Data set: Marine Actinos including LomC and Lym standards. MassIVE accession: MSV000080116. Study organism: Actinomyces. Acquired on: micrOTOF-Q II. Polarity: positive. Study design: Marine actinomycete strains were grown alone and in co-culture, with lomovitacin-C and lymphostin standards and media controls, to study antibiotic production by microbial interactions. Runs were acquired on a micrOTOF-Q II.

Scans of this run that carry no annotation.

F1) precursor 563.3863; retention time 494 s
563.3848, 1000; 443.3250, 20; 442.3186, 98; 441.3101, 45; 373.2944, 110; 372.2900, 506; 259.1095, 75; 246.1015, 42; 245.0956, 22; 121.0638, 192

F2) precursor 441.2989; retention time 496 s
441.2992, 1000; 439.4955, 60; 439.3412, 252; 438.5016, 103; 438.3618, 20; 394.3396, 15; 393.3436, 18; 316.1593, 42; 315.1619, 175; 311.1638, 16

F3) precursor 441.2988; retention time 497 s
441.2984, 1000; 439.5089, 97; 439.3456, 72; 438.5000, 226; 438.3733, 17; 395.3304, 15; 316.1688, 42; 315.1594, 232; 298.2917, 17; 260.0510, 17

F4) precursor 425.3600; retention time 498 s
425.3568, 696; 423.3331, 43; 422.3462, 28; 165.1070, 28; 164.1083, 1000; 149.0802, 20; 147.0815, 136; 132.0716, 46; 124.1128, 19; 91.0505, 32

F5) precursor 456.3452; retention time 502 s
454.3766, 124; 453.3679, 167; 399.2739, 50; 341.2436, 75; 315.1606, 75; 165.1079, 107; 164.1075, 1000; 147.0846, 106; 135.0887, 48; 108.0532, 44

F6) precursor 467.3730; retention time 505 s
467.3723, 1000; 465.3687, 167; 464.4402, 44; 427.3468, 24; 420.4080, 35; 288.2554, 21; 235.1520, 24; 152.0512, 30; 95.0814, 23

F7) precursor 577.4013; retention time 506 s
577.4001, 1000; 457.3292, 24; 456.3295, 86; 455.3267, 50; 387.3083, 143; 386.3067, 465; 259.1086, 72; 246.1031, 51; 245.0932, 20; 121.0648, 148

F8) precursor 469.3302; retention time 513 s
469.3301, 708; 467.3751, 1000; 466.5454, 20; 466.3663, 28; 431.3575, 19; 330.1812, 36; 329.1787, 98; 267.1188, 26; 174.0574, 32

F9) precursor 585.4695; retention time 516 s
585.4692, 1000; 583.4535, 99; 582.8640, 18; 548.6116, 16; 323.1970, 19; 240.1191, 17; 177.0943, 22; 165.0890, 34; 163.0767, 56; 136.0636, 17

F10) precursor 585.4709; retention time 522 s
585.4670, 159; 478.3854, 72; 477.3927, 247; 447.3822, 160; 239.1250, 141; 209.1183, 101; 207.1011, 145; 177.0892, 360; 164.0742, 76; 163.0745, 1000

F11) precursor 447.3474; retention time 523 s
447.3515, 1000; 445.4043, 301; 445.2600, 225; 444.4143, 49; 399.2464, 57; 364.2504, 55; 321.2069, 92; 163.0730, 57

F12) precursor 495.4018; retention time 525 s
495.4023, 1000; 493.4147, 74; 493.2107, 29; 492.4161, 41; 492.3385, 38; 479.4550, 35; 455.3856, 56; 453.3605, 44; 249.1100, 36

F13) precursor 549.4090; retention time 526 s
549.4146, 1000; 547.5872, 257; 547.4325, 986; 546.4304, 340; 363.2924, 292; 298.3488, 549; 210.1449, 285; 199.1407, 438; 157.1027, 292; 133.1009, 326

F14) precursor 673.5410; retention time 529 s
673.5394, 1000; 671.5189, 78; 670.5152, 99; 656.5062, 97; 655.5327, 85; 607.4871, 63; 560.4645, 96; 559.4713, 162; 391.2863, 90; 137.0664, 152

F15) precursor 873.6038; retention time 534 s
873.6053, 1000; 871.5933, 29; 871.1318, 19; 870.6142, 30; 870.0977, 20; 737.4968, 14; 389.2625, 20; 360.2371, 18; 331.2170, 14; 215.1393, 15

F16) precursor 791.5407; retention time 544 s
791.5424, 88; 789.5704, 52; 788.5068, 48; 617.5049, 143; 616.5031, 448; 615.5031, 1000; 534.2962, 32; 532.2603, 35; 509.2786, 33; 311.2614, 61

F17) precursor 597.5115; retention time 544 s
597.5106, 1000; 595.4262, 63; 577.4651, 71; 429.3246, 65; 311.3188, 71; 225.1777, 89; 157.1005, 88; 133.0903, 104; 129.0695, 79; 105.0697, 161

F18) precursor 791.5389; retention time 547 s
789.5386, 86; 788.4962, 126; 617.5044, 85; 616.4979, 441; 615.4980, 1000; 533.2622, 110; 531.2664, 115; 339.2955, 96; 311.2688, 106; 301.2138, 86

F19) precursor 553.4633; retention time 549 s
551.6293, 354; 550.6248, 1000; 261.1557, 216; 197.1361, 220; 145.1000, 286; 143.0809, 197; 119.0848, 210; 109.1005, 345; 107.0847, 216; 105.0659, 271

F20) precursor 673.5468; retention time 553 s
673.5383, 1000; 671.5233, 162; 656.5309, 123; 559.4642, 341; 391.2951, 194; 378.2982, 123; 377.3170, 271; 177.0895, 147; 137.0674, 144; 115.0836, 211

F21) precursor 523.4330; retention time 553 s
523.4294, 1000; 521.4304, 122; 521.2711, 32; 520.4356, 54; 481.3110, 41; 298.3568, 55; 270.3190, 61

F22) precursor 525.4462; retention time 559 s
525.4459, 1000; 523.5995, 180; 523.4341, 57; 523.0328, 21; 522.5931, 509; 303.0868, 22; 299.3369, 24; 270.3200, 20; 124.0909, 23; 110.1162, 23

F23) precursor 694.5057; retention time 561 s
694.5057, 1000; 691.5314, 62; 457.2869, 54; 456.2787, 223; 438.2558, 76; 413.2656, 101; 411.2553, 114; 410.2712, 66; 381.2200, 65; 380.2179, 329

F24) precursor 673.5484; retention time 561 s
673.5444, 1000; 671.5309, 204; 559.4628, 242; 417.2833, 105; 395.3279, 174; 391.2905, 101; 377.3183, 116; 326.2774, 115; 137.0667, 211; 115.0903, 121

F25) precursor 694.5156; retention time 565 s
694.5151, 1000; 692.8127, 128; 692.5117, 108; 691.5316, 114; 628.5104, 82; 627.5035, 209; 456.2793, 287; 413.2744, 255; 410.2763, 79; 345.2544, 88

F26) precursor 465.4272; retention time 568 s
465.4238, 1000; 463.2983, 24; 396.4192, 14; 297.2132, 20; 268.2924, 13

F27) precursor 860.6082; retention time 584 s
860.6042, 1000; 856.1851, 48; 733.5042, 58; 733.0002, 55; 732.4859, 68; 671.2769, 65; 159.0060, 51; 156.1079, 72; 129.1086, 43; 128.1083, 123
